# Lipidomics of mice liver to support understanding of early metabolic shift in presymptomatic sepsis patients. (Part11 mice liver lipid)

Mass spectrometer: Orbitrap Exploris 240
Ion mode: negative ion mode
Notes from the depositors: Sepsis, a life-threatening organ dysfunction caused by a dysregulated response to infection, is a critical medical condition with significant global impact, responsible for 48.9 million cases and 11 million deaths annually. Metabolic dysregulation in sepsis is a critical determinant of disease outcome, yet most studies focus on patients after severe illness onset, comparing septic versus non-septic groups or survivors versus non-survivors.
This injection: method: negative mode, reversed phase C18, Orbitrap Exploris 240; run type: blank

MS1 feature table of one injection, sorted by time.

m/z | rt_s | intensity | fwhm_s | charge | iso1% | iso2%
303.939 | 32 | 3.7e4 | 6 | - | - | -
305.936 | 32 | 3.5e4 | 7 | - | - | -
339.915 | 33 | 5.5e4 | 3 | - | - | -
252.927 | 33 | 4.4e4 | 3 | - | - | -
265.850 | 33 | 4.2e4 | 6 | - | - | -
284.856 | 33 | 3.4e4 | 4 | - | - | -
234.912 | 33 | 3.2e4 | 31 | - | - | -
344.885 | 33 | 3.0e4 | 7 | - | - | -
222.842 | 33 | 3.0e4 | 6 | - | - | -
222.856 | 34 | 5.2e4 | 3 | - | - | -
224.856 | 34 | 3.1e4 | 3 | - | - | -
630.804 | 34 | 3.0e4 | 7 | - | - | -
432.857 | 34 | 2.6e4 | 8 | - | - | -
248.960 | 34 | 8.4e4 | 3 | - | - | -
644.850 | 34 | 8.2e4 | 5 | - | - | -
368.889 | 34 | 6.9e4 | 7 | - | - | -
300.902 | 34 | 6.8e4 | 5 | - | - | -
259.934 | 34 | 5.5e4 | 15 | - | - | -
514.894 | 34 | 4.8e4 | 5 | - | - | -
316.948 | 34 | 4.8e4 | 5 | - | - | -
492.898 | 34 | 3.5e4 | 12 | - | - | -
718.782 | 34 | 3.2e4 | 9 | - | - | -
327.921 | 34 | 3.2e4 | 7 | - | - | -
572.848 | 34 | 3.2e4 | 9 | - | - | -
702.808 | 34 | 3.1e4 | 6 | - | - | -
712.838 | 34 | 3.0e4 | 6 | - | - | -
656.809 | 34 | 2.9e4 | 13 | - | - | -
500.844 | 34 | 2.8e4 | 7 | - | - | -
238.932 | 34 | 2.8e4 | 5 | - | - | -
446.906 | 35 | 7.4e4 | 6 | - | - | -
774.808 | 35 | 4.5e4 | 9 | - | - | -
660.825 | 35 | 3.7e4 | 6 | - | - | -
436.877 | 35 | 3.5e4 | 25 | - | - | -
702.749 | 35 | 3.4e4 | 9 | - | - | -
848.744 | 35 | 3.3e4 | 4 | - | - | -
650.804 | 35 | 3.2e4 | 4 | - | - | -
394.892 | 35 | 3.1e4 | 10 | - | - | -
211.949 | 37 | 5.6e4 | 9 | - | - | -
248.849 | 37 | 4.3e4 | 9 | - | - | -
784.763 | 37 | 3.8e4 | 9 | - | - | -
